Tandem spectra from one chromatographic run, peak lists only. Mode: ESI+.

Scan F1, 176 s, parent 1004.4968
(155.082) 6; (171.076) 6; (203.104) 11; (217.119) 100; (229.155) 40; (231.099) 19; (267.136) 6; (330.203) 5; (332.128) 10; (350.139) 39; (358.182) 11; (376.192) 33; (560.289) 14; (578.289) 67

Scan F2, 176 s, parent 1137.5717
(129.103) 8; (170.878) 8; (217.120) 37; (229.157) 51; (231.100) 11; (244.132) 8; (312.195) 10; (332.129) 13; (341.676) 8; (350.142) 53; (358.180) 10; (376.195) 46; (560.289) 13; (578.291) 100

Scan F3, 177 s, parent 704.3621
(115.089) 16; (129.105) 13; (136.079) 16; (169.138) 20; (197.133) 15; (198.129) 15; (226.124) 56; (230.120) 15; (233.134) 11; (244.135) 13; (327.175) 15; (328.159) 11; (345.185) 100; (508.253) 14

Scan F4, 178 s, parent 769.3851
(130.050) 3; (136.051) 3; (147.077) 10; (168.077) 2; (214.083) 5; (227.104) 5; (244.130) 100; (292.105) 8; (349.127) 11; (381.154) 6; (434.217) 4; (462.212) 7; (466.243) 7; (705.333) 4

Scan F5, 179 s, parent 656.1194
(84.044) 4; (86.096) 5; (131.045) 7; (155.081) 25; (181.061) 100; (182.069) 8; (193.028) 6; (226.119) 3; (247.038) 16; (256.093) 56; (257.101) 6; (304.060) 4; (314.172) 6; (322.070) 84

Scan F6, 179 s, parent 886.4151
(195.113) 9; (227.103) 22; (296.161) 9; (324.156) 39; (340.187) 7; (409.246) 11; (437.240) 16; (522.219) 10; (551.283) 10; (573.288) 8; (635.303) 8; (653.313) 19; (670.340) 100; (886.412) 13

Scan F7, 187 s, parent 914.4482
(129.102) 39; (217.119) 21; (337.152) 13; (355.162) 19; (394.175) 23; (420.191) 22; (438.201) 22; (456.211) 24; (567.244) 15; (585.255) 46; (670.344) 43; (680.328) 17; (698.339) 100; (914.450) 84

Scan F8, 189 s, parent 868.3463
(101.072) 34; (226.084) 38; (240.100) 36; (241.084) 68; (243.111) 52; (258.111) 35; (337.118) 44; (354.145) 37; (369.145) 86; (466.162) 35; (483.189) 67; (500.215) 41; (611.250) 100; (740.293) 54

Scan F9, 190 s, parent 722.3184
(203.122) 4; (216.102) 5; (217.086) 5; (226.123) 12; (234.113) 4; (267.122) 7; (295.117) 4; (323.178) 8; (328.172) 7; (331.168) 22; (341.189) 4; (392.172) 7; (428.153) 5; (428.223) 100

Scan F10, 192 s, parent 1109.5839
(148.060) 6; (169.133) 6; (197.128) 6; (198.123) 4; (214.155) 3; (226.118) 23; (245.113) 14; (325.187) 8; (339.203) 9; (371.192) 6; (389.205) 3; (438.272) 9; (486.255) 20; (585.324) 100

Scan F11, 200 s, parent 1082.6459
(183.149) 40; (199.108) 9; (211.144) 32; (215.139) 8; (217.119) 59; (268.166) 13; (294.182) 21; (312.192) 87; (318.166) 36; (383.230) 22; (482.297) 75; (510.291) 8; (528.302) 100; (698.407) 75

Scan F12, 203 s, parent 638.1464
(86.096) 2; (130.050) 2; (130.065) 11; (143.073) 3; (144.011) 2; (148.076) 2; (162.022) 9; (178.042) 20; (179.049) 15; (221.048) 4; (233.059) 5; (244.129) 4; (257.024) 100; (308.091) 19

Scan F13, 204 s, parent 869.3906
(195.113) 27; (227.103) 35; (278.114) 18; (296.125) 31; (296.162) 31; (324.156) 100; (325.159) 19; (409.246) 21; (437.240) 25; (522.219) 59; (523.223) 19; (552.273) 16; (635.303) 21; (671.331) 56

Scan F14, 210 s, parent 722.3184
(195.117) 3; (203.123) 4; (216.103) 5; (217.087) 4; (226.124) 10; (267.123) 7; (295.119) 4; (323.180) 8; (328.174) 7; (331.170) 20; (392.175) 7; (428.123) 3; (428.154) 7; (428.226) 100

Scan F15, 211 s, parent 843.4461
(155.083) 24; (169.135) 23; (197.130) 20; (230.116) 15; (284.127) 100; (355.202) 13; (369.218) 30; (383.197) 47; (397.213) 55; (468.286) 29; (496.281) 51; (595.352) 21; (728.368) 15; (843.450) 95

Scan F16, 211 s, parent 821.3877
(171.076) 4; (226.118) 15; (267.116) 5; (323.171) 13; (328.165) 7; (331.161) 4; (392.166) 6; (410.205) 5; (428.215) 18; (430.230) 9; (527.282) 100; (628.380) 6; (674.381) 5; (757.419) 17

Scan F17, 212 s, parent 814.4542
(147.076) 10; (180.102) 9; (183.149) 9; (217.118) 9; (244.129) 100; (263.176) 11; (291.171) 16; (293.187) 21; (312.193) 12; (321.181) 24; (440.251) 25; (487.292) 14; (517.302) 22; (529.306) 12

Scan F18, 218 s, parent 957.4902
(155.082) 23; (186.124) 9; (256.130) 10; (284.125) 100; (369.214) 29; (397.210) 60; (468.283) 11; (496.277) 24; (610.321) 14; (625.320) 16; (643.331) 10; (709.388) 14; (744.378) 77; (957.489) 20

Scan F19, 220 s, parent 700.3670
(86.098) 3; (98.098) 3; (130.052) 4; (147.079) 14; (169.136) 19; (197.132) 9; (227.107) 5; (233.133) 17; (244.090) 3; (244.103) 6; (244.134) 100; (261.128) 7; (294.187) 4; (504.255) 22

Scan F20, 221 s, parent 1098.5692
(185.166) 10; (227.105) 16; (324.159) 25; (340.190) 7; (409.249) 10; (411.193) 7; (437.244) 15; (551.288) 7; (670.347) 100; (752.388) 7; (757.380) 20; (865.475) 22; (979.513) 6; (1098.573) 34

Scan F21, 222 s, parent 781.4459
(129.102) 10; (169.133) 15; (212.055) 22; (213.160) 9; (226.118) 30; (226.155) 12; (244.166) 54; (276.054) 10; (345.111) 22; (373.172) 100; (428.182) 9; (569.292) 22; (699.333) 29; (763.330) 41

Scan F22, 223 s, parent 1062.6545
(127.086) 4; (147.076) 8; (169.133) 12; (171.076) 3; (185.165) 6; (197.128) 8; (213.160) 8; (227.103) 3; (244.129) 100; (310.213) 8; (381.289) 4; (409.282) 8; (440.251) 26; (652.404) 27

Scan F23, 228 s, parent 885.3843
(216.098) 13; (227.103) 38; (267.098) 17; (285.109) 54; (295.093) 28; (313.104) 90; (324.156) 22; (410.157) 52; (489.271) 31; (511.203) 12; (521.188) 22; (539.198) 100; (652.283) 36; (658.366) 21

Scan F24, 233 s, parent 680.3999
(86.096) 12; (98.060) 2; (120.081) 3; (183.150) 4; (199.108) 2; (211.144) 4; (217.119) 28; (296.161) 9; (314.171) 100; (391.235) 5; (419.229) 5; (427.256) 10; (617.330) 4; (635.337) 3

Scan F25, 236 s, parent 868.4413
(155.082) 19; (198.124) 41; (226.119) 7; (256.130) 13; (284.125) 100; (369.214) 24; (397.210) 60; (468.283) 7; (496.277) 22; (509.236) 21; (622.320) 21; (643.330) 49; (721.388) 9; (868.441) 11

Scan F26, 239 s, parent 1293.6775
(120.081) 2; (171.113) 2; (217.133) 20; (245.113) 100; (268.166) 5; (273.160) 2; (314.171) 3; (316.166) 2; (387.240) 6; (392.182) 5; (415.234) 10; (489.234) 44; (560.271) 2; (659.338) 41

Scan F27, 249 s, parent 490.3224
(70.066) 8; (84.082) 2; (86.097) 2; (87.045) 18; (89.061) 100; (131.072) 4; (132.082) 3; (133.088) 54; (147.104) 2; (175.099) 3; (177.115) 11; (221.142) 2; (263.143) 4; (473.303) 2

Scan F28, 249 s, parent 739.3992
(86.098) 9; (147.079) 13; (159.116) 10; (169.137) 14; (183.153) 18; (211.148) 12; (212.107) 26; (244.134) 100; (300.198) 35; (397.253) 8; (422.249) 8; (440.260) 24; (496.323) 8; (511.298) 29

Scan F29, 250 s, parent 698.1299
(131.048) 7; (155.085) 25; (181.065) 100; (182.073) 7; (193.033) 5; (229.160) 10; (247.045) 18; (256.066) 5; (256.099) 54; (257.107) 6; (300.127) 5; (322.032) 7; (322.079) 79; (528.280) 5

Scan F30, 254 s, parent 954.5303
(98.060) 4; (126.055) 3; (169.134) 34; (183.149) 2; (195.113) 1; (197.129) 34; (230.114) 1; (263.112) 1; (263.139) 46; (294.182) 2; (351.203) 3; (360.192) 81; (417.183) 2; (459.260) 100

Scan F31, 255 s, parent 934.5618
(98.060) 4; (126.055) 3; (183.149) 29; (211.144) 31; (229.155) 40; (244.131) 1; (308.197) 2; (326.208) 79; (428.218) 1; (439.292) 100

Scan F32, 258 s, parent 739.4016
(84.082) 7; (86.098) 15; (120.083) 9; (155.084) 26; (198.127) 50; (226.123) 9; (244.134) 12; (256.134) 11; (284.130) 100; (369.221) 22; (397.217) 47; (509.246) 12; (514.297) 71; (622.332) 7

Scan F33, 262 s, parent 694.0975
(137.023) 26; (206.045) 17; (224.055) 53; (356.022) 31; (374.033) 23; (384.018) 37; (402.028) 66; (425.044) 34; (443.054) 45; (453.039) 27; (471.049) 100; (489.059) 39; (607.064) 13; (694.095) 17

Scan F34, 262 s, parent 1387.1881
(224.055) 22; (356.021) 20; (384.017) 26; (402.028) 24; (425.044) 22; (443.054) 25; (453.038) 16; (471.048) 54; (472.050) 29; (489.058) 32; (490.061) 18; (607.063) 15; (694.094) 100; (695.097) 97

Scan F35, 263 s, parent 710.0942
(194.048) 21; (222.044) 13; (315.002) 8; (356.029) 39; (358.045) 10; (374.041) 12; (384.025) 39; (402.036) 56; (425.053) 20; (443.063) 24; (453.048) 19; (471.058) 100; (489.069) 56; (692.095) 30

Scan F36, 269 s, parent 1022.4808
(155.081) 17; (201.123) 12; (284.124) 81; (312.155) 17; (369.213) 29; (383.193) 38; (397.209) 51; (409.172) 12; (468.281) 31; (496.276) 52; (595.344) 23; (772.299) 13; (924.501) 67; (1022.478) 100

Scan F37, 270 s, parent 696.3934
(86.096) 28; (137.023) 8; (213.087) 9; (224.056) 13; (227.139) 14; (230.114) 100; (255.134) 16; (358.024) 8; (368.218) 19; (386.019) 11; (404.029) 9; (427.047) 9; (473.051) 19; (491.061) 9

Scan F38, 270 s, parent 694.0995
(86.096) 30; (137.023) 36; (224.056) 51; (230.114) 99; (358.024) 36; (385.021) 25; (386.020) 52; (404.030) 37; (427.047) 39; (445.056) 30; (455.041) 30; (472.052) 39; (473.052) 100; (491.062) 32

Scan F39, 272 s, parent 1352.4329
(120.081) 10; (141.102) 14; (169.097) 9; (199.108) 13; (217.134) 6; (227.103) 27; (229.118) 9; (245.128) 4; (298.152) 3; (316.166) 5; (326.171) 3; (344.182) 70; (491.250) 15; (659.340) 100

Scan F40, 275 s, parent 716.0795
(86.098) 50; (183.153) 18; (229.159) 50; (230.162) 18; (246.042) 17; (326.214) 100; (327.217) 75; (344.188) 17; (405.060) 37; (449.050) 19; (489.280) 40; (493.041) 63; (511.051) 79; (580.075) 34

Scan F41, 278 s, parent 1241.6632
(215.139) 12; (308.198) 17; (391.235) 12; (409.247) 17; (519.292) 7; (537.303) 16; (620.342) 14; (638.352) 33; (834.470) 9; (852.483) 100; (865.483) 8; (991.511) 16; (1079.610) 18; (1241.680) 10

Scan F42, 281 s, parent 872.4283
(532.252) 8; (578.256) 2; (615.326) 8; (674.327) 4; (675.311) 17; (700.342) 30; (745.363) 2; (757.399) 2; (758.384) 8; (772.327) 22; (783.415) 17; (789.353) 38; (855.400) 20; (872.426) 100

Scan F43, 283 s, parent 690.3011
(183.149) 8; (212.082) 3; (214.098) 100; (241.109) 23; (252.077) 38; (269.104) 11; (312.075) 20; (337.166) 4; (354.193) 27; (365.161) 27; (382.188) 25; (479.241) 3; (564.330) 21; (592.324) 27

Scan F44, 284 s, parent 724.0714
(244.134) 100; (254.034) 34; (315.002) 25; (356.029) 64; (384.025) 80; (402.036) 50; (425.052) 40; (443.063) 44; (453.048) 26; (471.058) 51; (512.085) 26; (540.080) 23; (558.092) 36; (696.089) 40

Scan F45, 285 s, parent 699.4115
(84.046) 58; (86.098) 31; (101.072) 52; (142.089) 70; (197.132) 34; (226.123) 100; (227.126) 42; (229.159) 48; (244.136) 33; (339.210) 31; (340.212) 35; (383.237) 62; (439.283) 31; (568.328) 32

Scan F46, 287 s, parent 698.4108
(84.046) 46; (86.098) 36; (101.072) 38; (120.083) 24; (169.136) 25; (183.152) 26; (197.132) 28; (226.123) 100; (325.193) 35; (339.209) 45; (438.281) 37; (454.275) 38; (567.324) 23; (698.417) 55

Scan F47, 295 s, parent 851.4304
(132.082) 5; (201.141) 12; (229.157) 8; (231.100) 5; (257.131) 13; (411.207) 5; (480.264) 13; (508.259) 5; (511.223) 6; (621.348) 7; (623.325) 15; (706.359) 8; (752.368) 45; (851.437) 100

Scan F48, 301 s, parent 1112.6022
(120.080) 14; (217.133) 12; (245.128) 12; (332.145) 8; (342.181) 21; (427.271) 13; (455.265) 22; (472.291) 11; (555.329) 7; (583.324) 41; (682.392) 9; (781.460) 38; (914.462) 100; (1112.596) 26

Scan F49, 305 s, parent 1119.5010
(155.081) 24; (201.124) 12; (256.130) 11; (284.125) 100; (312.156) 15; (369.214) 24; (397.210) 50; (468.283) 10; (496.278) 23; (613.320) 30; (625.320) 17; (825.436) 55; (857.440) 15; (923.412) 60

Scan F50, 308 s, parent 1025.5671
(120.081) 13; (217.134) 12; (245.129) 11; (342.181) 23; (358.213) 8; (427.271) 14; (455.266) 25; (472.292) 12; (486.271) 8; (583.324) 45; (682.392) 9; (781.460) 41; (827.428) 100; (1025.564) 21

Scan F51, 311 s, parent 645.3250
(115.087) 11; (120.081) 4; (183.150) 4; (217.134) 28; (224.103) 12; (229.155) 100; (245.129) 5; (252.098) 5; (270.109) 12; (371.172) 6; (389.183) 19; (417.177) 21; (473.275) 3; (645.324) 4

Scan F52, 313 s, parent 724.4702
(87.045) 21; (89.061) 100; (101.061) 2; (103.077) 2; (117.093) 2; (129.093) 2; (131.072) 5; (133.088) 63; (147.104) 2; (175.100) 3; (177.115) 13; (221.142) 3; (283.181) 2; (724.475) 2

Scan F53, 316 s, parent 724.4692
(87.045) 20; (89.061) 100; (101.061) 3; (103.077) 2; (129.093) 2; (131.072) 5; (133.088) 66; (147.104) 3; (175.100) 4; (177.115) 13; (191.131) 2; (221.142) 3; (283.181) 2; (707.457) 2

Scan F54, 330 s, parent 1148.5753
(244.129) 15; (681.338) 10; (776.449) 12; (777.454) 18; (891.474) 55; (919.500) 12; (920.512) 17; (1003.547) 18; (1033.544) 13; (1034.533) 36; (1048.553) 20; (1049.555) 95; (1059.564) 88; (1131.549) 100

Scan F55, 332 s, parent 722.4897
(86.098) 3; (87.045) 18; (89.061) 100; (101.061) 5; (103.077) 3; (129.093) 3; (131.072) 5; (133.088) 64; (147.104) 5; (177.115) 12; (191.132) 3; (221.143) 4; (244.134) 3; (496.324) 3

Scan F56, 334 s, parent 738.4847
(87.045) 24; (89.061) 100; (101.061) 5; (103.077) 6; (117.093) 2; (129.093) 3; (131.072) 5; (133.088) 56; (147.104) 8; (175.100) 4; (177.115) 11; (191.131) 3; (221.142) 3; (235.159) 2

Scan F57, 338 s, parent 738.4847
(87.045) 20; (89.061) 100; (101.061) 5; (103.077) 3; (117.093) 2; (129.093) 2; (131.072) 5; (133.088) 62; (147.104) 4; (175.100) 3; (177.115) 13; (191.131) 2; (221.143) 3; (235.158) 2

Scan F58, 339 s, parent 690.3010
(183.149) 8; (212.082) 3; (214.098) 100; (241.109) 23; (252.077) 37; (269.104) 11; (312.075) 19; (337.167) 5; (354.193) 27; (365.161) 28; (382.188) 24; (479.241) 3; (564.330) 19; (592.325) 25

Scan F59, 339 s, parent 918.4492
(214.098) 100; (229.155) 72; (241.109) 25; (252.077) 15; (266.151) 8; (269.104) 19; (312.075) 21; (354.193) 36; (365.161) 11; (382.189) 28; (439.293) 15; (564.331) 17; (592.325) 24; (820.472) 97

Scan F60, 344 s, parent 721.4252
(86.098) 4; (89.061) 12; (133.088) 7; (183.152) 19; (211.148) 7; (229.131) 5; (229.159) 100; (237.139) 6; (265.135) 8; (320.167) 5; (362.190) 6; (380.201) 3; (439.300) 17; (475.274) 3

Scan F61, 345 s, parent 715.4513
(86.098) 21; (136.089) 58; (164.085) 56; (183.153) 26; (211.148) 16; (229.159) 98; (234.129) 17; (249.176) 39; (277.172) 100; (390.259) 10; (439.300) 24; (459.313) 8; (487.311) 26; (715.456) 44

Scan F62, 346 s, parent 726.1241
(137.025) 33; (238.075) 68; (315.002) 28; (356.029) 93; (374.041) 29; (384.025) 63; (402.036) 57; (416.052) 44; (425.052) 28; (443.063) 34; (471.058) 28; (485.074) 100; (503.085) 57; (554.097) 38

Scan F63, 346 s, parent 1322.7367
(120.080) 8; (169.133) 9; (298.176) 17; (342.180) 19; (397.245) 14; (427.271) 10; (455.265) 17; (472.284) 7; (496.311) 12; (583.324) 34; (827.428) 100; (926.494) 7; (1078.629) 21; (1322.728) 54

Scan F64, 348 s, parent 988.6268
(131.071) 13; (133.087) 100; (155.083) 7; (175.098) 8; (177.113) 25; (183.151) 10; (217.135) 8; (221.141) 6; (229.157) 4; (240.173) 4; (337.227) 9; (365.223) 7; (482.303) 23; (726.421) 8

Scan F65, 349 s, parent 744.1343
(137.026) 15; (238.076) 100; (315.002) 12; (356.029) 25; (374.041) 18; (384.026) 16; (402.036) 25; (416.052) 14; (443.064) 15; (461.074) 29; (485.074) 31; (489.070) 15; (503.085) 33; (521.096) 19

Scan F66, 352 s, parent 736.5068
(86.098) 4; (87.046) 20; (89.055) 17; (89.062) 100; (101.062) 9; (103.077) 12; (133.089) 56; (147.081) 5; (147.105) 14; (177.117) 10; (183.153) 4; (191.132) 7; (229.161) 5; (244.135) 11

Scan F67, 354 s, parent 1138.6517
(120.081) 25; (183.150) 23; (244.130) 40; (245.129) 25; (342.182) 31; (427.274) 21; (455.268) 32; (456.268) 24; (583.326) 45; (584.330) 53; (827.432) 36; (828.436) 100; (895.553) 54; (941.519) 59

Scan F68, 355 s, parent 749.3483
(229.155) 1; (292.128) 4; (393.191) 2; (405.212) 6; (421.187) 1; (439.196) 10; (535.264) 2; (536.248) 72; (552.282) 1; (603.328) 1; (636.265) 6; (649.332) 100; (749.348) 47

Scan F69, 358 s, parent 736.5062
(87.045) 20; (89.061) 100; (101.061) 8; (103.077) 6; (133.088) 60; (147.104) 7; (177.115) 11; (183.152) 15; (184.156) 6; (209.132) 5; (211.148) 5; (229.159) 35; (230.162) 15; (440.304) 7

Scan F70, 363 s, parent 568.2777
(86.096) 10; (89.060) 5; (103.039) 4; (120.081) 3; (130.066) 2; (133.086) 2; (183.149) 10; (211.144) 6; (227.118) 28; (255.113) 100; (283.108) 53; (286.177) 6; (324.228) 3; (380.161) 19

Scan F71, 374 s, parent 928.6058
(101.059) 9; (103.075) 6; (117.091) 3; (129.091) 5; (131.070) 7; (133.086) 100; (147.101) 11; (175.097) 6; (177.112) 20; (191.128) 6; (221.139) 5; (235.154) 4; (283.176) 3; (928.607) 11

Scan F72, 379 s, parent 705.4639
(81.071) 4; (83.087) 2; (87.045) 19; (89.061) 100; (95.087) 3; (101.061) 12; (103.077) 10; (129.093) 3; (131.072) 3; (133.088) 50; (147.104) 12; (177.115) 5; (191.131) 4; (564.518) 33

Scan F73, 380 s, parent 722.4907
(87.039) 3; (87.046) 19; (89.055) 16; (89.062) 100; (101.062) 12; (103.078) 13; (129.094) 3; (131.073) 3; (133.076) 8; (133.089) 59; (147.105) 17; (177.117) 8; (191.132) 7; (235.160) 3

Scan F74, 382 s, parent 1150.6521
(120.080) 15; (197.165) 11; (217.134) 13; (245.128) 13; (342.181) 26; (344.181) 8; (427.271) 14; (455.265) 33; (472.293) 12; (486.272) 9; (555.332) 8; (583.325) 100; (807.477) 23; (926.498) 99

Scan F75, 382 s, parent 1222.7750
(129.092) 4; (131.070) 10; (133.087) 100; (147.102) 4; (175.097) 10; (177.114) 24; (221.140) 7; (287.177) 4; (291.834) 5; (1222.775) 21

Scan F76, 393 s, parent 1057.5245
(130.066) 2; (183.149) 1; (227.092) 1; (227.119) 35; (229.156) 17; (245.114) 2; (255.088) 2; (255.114) 100; (283.109) 40; (380.163) 19; (465.248) 1; (493.245) 2; (511.258) 2

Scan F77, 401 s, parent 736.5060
(87.045) 20; (89.061) 100; (101.061) 21; (103.077) 24; (129.093) 3; (131.072) 3; (133.088) 47; (145.088) 3; (147.104) 21; (161.120) 3; (177.115) 6; (191.131) 8; (205.147) 5; (249.175) 3

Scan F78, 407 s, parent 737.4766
(87.039) 4; (87.046) 22; (89.055) 17; (89.062) 100; (90.065) 7; (101.062) 8; (103.078) 10; (131.073) 4; (133.076) 7; (133.089) 53; (134.092) 5; (147.105) 10; (177.116) 11; (191.132) 4

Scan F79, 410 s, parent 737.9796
(87.039) 4; (87.046) 26; (89.055) 16; (89.062) 100; (90.065) 7; (101.062) 5; (102.070) 4; (103.078) 4; (131.073) 5; (133.076) 8; (133.089) 60; (134.092) 7; (147.105) 6; (177.116) 14

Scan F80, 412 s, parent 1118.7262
(117.092) 3; (127.076) 3; (129.092) 4; (131.071) 9; (133.087) 100; (147.103) 5; (175.098) 7; (177.114) 23; (191.129) 4; (219.123) 3; (221.140) 7; (235.156) 3; (283.178) 4; (1118.731) 14

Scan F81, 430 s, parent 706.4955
(83.050) 8; (87.045) 22; (89.061) 100; (101.061) 30; (103.077) 34; (115.077) 3; (117.093) 4; (133.088) 40; (147.104) 26; (161.120) 6; (177.115) 6; (191.131) 6; (205.147) 7; (565.521) 6

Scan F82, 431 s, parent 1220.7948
(117.092) 4; (127.076) 3; (129.092) 6; (131.071) 7; (133.087) 100; (145.087) 2; (147.103) 11; (175.098) 7; (177.114) 21; (189.114) 2; (191.129) 6; (221.141) 6; (235.156) 4; (1220.806) 18

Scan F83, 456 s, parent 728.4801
(87.045) 27; (89.061) 100; (90.064) 4; (101.061) 7; (102.069) 3; (103.077) 4; (117.093) 4; (129.093) 5; (131.072) 4; (133.088) 55; (134.091) 4; (147.104) 5; (177.115) 12; (560.342) 3

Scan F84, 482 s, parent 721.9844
(85.066) 4; (87.045) 34; (89.061) 100; (90.064) 5; (101.061) 9; (102.069) 9; (103.077) 4; (117.093) 6; (124.083) 7; (129.093) 6; (131.073) 5; (133.088) 59; (177.115) 19; (221.143) 4

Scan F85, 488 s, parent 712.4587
(87.039) 6; (87.046) 38; (89.055) 16; (89.062) 100; (90.065) 7; (101.062) 10; (102.070) 7; (103.041) 20; (103.077) 5; (117.094) 6; (124.083) 7; (129.094) 6; (133.089) 56; (177.116) 21

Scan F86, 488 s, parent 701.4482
(85.066) 4; (87.045) 34; (89.061) 100; (90.064) 3; (101.061) 8; (102.069) 9; (117.093) 5; (124.083) 5; (129.093) 5; (131.072) 5; (133.088) 56; (147.104) 3; (177.115) 19; (221.142) 4

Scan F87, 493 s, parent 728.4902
(85.066) 5; (87.045) 31; (87.063) 5; (89.061) 100; (101.061) 12; (102.069) 4; (103.077) 7; (117.093) 4; (129.093) 8; (133.088) 57; (147.104) 9; (177.115) 16; (191.131) 7; (235.158) 4

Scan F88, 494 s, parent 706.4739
(85.066) 4; (87.045) 31; (87.063) 4; (89.061) 100; (101.061) 11; (102.069) 7; (103.077) 5; (117.093) 4; (124.083) 5; (129.093) 6; (133.088) 55; (147.104) 7; (177.115) 15; (191.131) 5

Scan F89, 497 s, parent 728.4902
(85.066) 4; (87.045) 32; (89.061) 100; (101.061) 12; (102.069) 7; (103.077) 6; (117.093) 4; (129.093) 6; (131.072) 3; (133.088) 61; (147.104) 7; (177.115) 15; (191.131) 5; (221.143) 4

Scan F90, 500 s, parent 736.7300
(87.045) 38; (89.061) 100; (90.064) 5; (101.061) 11; (102.069) 11; (103.040) 5; (117.093) 7; (124.083) 7; (129.093) 6; (131.072) 6; (133.088) 60; (147.104) 5; (177.115) 17; (221.142) 4

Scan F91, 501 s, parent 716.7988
(87.045) 37; (89.061) 100; (90.064) 4; (101.061) 11; (102.069) 8; (103.040) 23; (103.077) 4; (117.093) 6; (124.083) 5; (129.093) 7; (131.072) 4; (133.088) 55; (147.104) 4; (177.115) 18

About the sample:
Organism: Escherichia coli
Mass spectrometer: Orbitrap ID-X
Method: Orbitrap ID-X LC-MS/MS
Extract: XAD resin
Project: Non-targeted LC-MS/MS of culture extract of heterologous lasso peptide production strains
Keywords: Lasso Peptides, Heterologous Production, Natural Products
